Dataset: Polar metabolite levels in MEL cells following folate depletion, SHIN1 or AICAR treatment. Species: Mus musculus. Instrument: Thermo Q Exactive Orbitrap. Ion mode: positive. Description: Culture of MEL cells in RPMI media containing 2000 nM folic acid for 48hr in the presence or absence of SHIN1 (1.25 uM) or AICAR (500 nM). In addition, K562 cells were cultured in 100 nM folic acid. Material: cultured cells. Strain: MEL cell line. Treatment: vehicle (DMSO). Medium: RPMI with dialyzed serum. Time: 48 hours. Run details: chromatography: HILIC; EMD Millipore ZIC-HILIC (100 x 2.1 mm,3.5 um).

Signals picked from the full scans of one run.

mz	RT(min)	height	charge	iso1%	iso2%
213.087	6.50	7.6e5	-	-	-
253.080	6.50	6.8e5	-	-	-
358.198	6.50	3.9e5	-	-	-
207.098	6.50	2.7e5	-	-	-
122.070	6.50	2.5e5	-	-	-
95.060	6.50	2.4e5	-	-	-
72.045	6.52	6.9e5	-	-	-
342.159	6.52	4.8e5	-	-	-
168.066	6.54	3.3e5	-	-	-
245.083	6.54	3.1e5	-	-	-
352.172	6.55	3.1e5	1	6	-
317.098	6.57	4.8e5	-	-	-
112.051	6.57	3.5e5	-	-	-
243.096	6.57	3.4e5	-	-	-
270.120	6.57	2.6e5	-	-	-
230.102	6.59	2.1e6	1	8	-
129.066	6.59	2.0e6	1	6	-
185.056	6.59	1.5e6	1	8	-
214.083	6.59	1.3e6	1	11	-
144.066	6.59	1.2e6	-	-	-
138.055	6.59	1.1e6	1	10	-
260.053	6.59	8.2e5	-	-	-
326.071	6.59	6.5e5	-	-	-
126.055	6.59	5.8e5	-	-	-
263.124	6.59	3.6e5	-	-	-
445.130	6.59	3.3e5	-	-	-
167.045	6.59	3.1e5	-	-	-
412.109	6.59	2.6e5	1	22	-
308.061	6.59	2.5e5	-	-	-
248.094	6.59	2.5e5	-	-	-
196.072	6.62	4.2e5	-	-	-
160.074	6.62	3.4e5	-	-	-
230.083	6.62	3.0e5	-	-	-
263.050	6.62	2.6e5	-	-	-
236.064	6.66	1.3e6	-	-	-
158.154	6.69	8.5e5	-	-	-
246.095	6.69	6.0e5	-	-	-
170.093	6.69	5.1e5	-	-	-
206.103	6.69	3.3e5	-	-	-
156.077	6.69	2.9e5	-	-	-
177.087	6.74	6.8e5	-	-	-
218.103	6.74	3.5e5	-	-	-
161.092	6.76	1.0e6	-	-	-
201.051	6.76	9.4e5	-	-	-
305.135	6.76	9.4e5	-	-	-
191.103	6.76	6.9e5	-	-	-
232.108	6.76	4.3e5	-	-	-
152.057	6.76	3.1e5	-	-	-
209.004	6.76	2.4e5	-	-	-
247.129	6.81	1.1e6	-	-	-
324.140	6.81	2.5e5	-	-	-
318.130	6.83	6.9e5	1	14	-
213.135	6.83	2.5e5	-	-	-
337.077	6.83	2.4e5	-	-	-
205.082	6.86	9.3e5	-	-	-
180.051	6.86	4.8e5	-	-	-
227.064	6.86	2.8e5	-	-	-
153.027	6.88	3.4e5	-	-	-
131.045	6.88	3.4e5	-	-	-
134.081	6.88	2.5e5	-	-	-
172.108	6.91	1.3e6	1	9	-
164.056	6.91	6.4e5	-	-	-
202.083	6.93	1.0e6	-	-	-
199.083	6.93	5.9e5	-	-	-
308.117	6.96	5.3e5	-	-	-
150.076	6.96	2.9e5	-	-	-
230.187	6.98	3.2e5	-	-	-
125.035	7.00	1.3e6	-	-	-
211.012	7.00	1.3e6	-	-	-
190.083	7.00	9.3e5	-	-	-
198.124	7.00	4.7e5	-	-	-
214.032	7.00	3.3e5	-	-	-
367.086	7.01	1.6e6	1	12	-
329.096	7.03	1.6e6	1	13	-
240.109	7.03	1.0e6	-	-	-
234.077	7.03	8.3e5	-	-	-
276.119	7.03	4.4e5	1	14	-
283.213	7.03	3.3e5	1	5	-
129.102	7.03	3.2e5	-	-	-
416.128	7.03	2.7e5	1	7	-
118.050	7.07	1.5e6	-	-	-
136.061	7.07	1.1e6	-	-	-
260.124	7.07	5.5e5	-	-	-
240.034	7.11	6.0e5	-	-	-
158.043	7.11	4.5e5	-	-	-
271.128	7.11	4.0e5	-	-	-
296.149	7.11	3.6e5	-	-	-
194.118	7.11	3.3e5	-	-	-
178.134	7.11	2.8e5	-	-	-
77.091	7.15	1.9e6	-	-	-
181.029	7.15	8.6e5	-	-	-
288.119	7.15	8.3e5	-	-	-
124.087	7.15	5.6e5	-	-	-
124.025	7.15	5.1e5	-	-	-
168.077	7.15	4.2e5	-	-	-
286.661	7.15	3.0e5	2	32	-
198.088	7.15	3.0e5	-	-	-
215.223	7.15	2.6e5	-	-	-
286.140	7.15	2.4e5	-	-	-
165.051	7.18	2.2e6	1	4	14
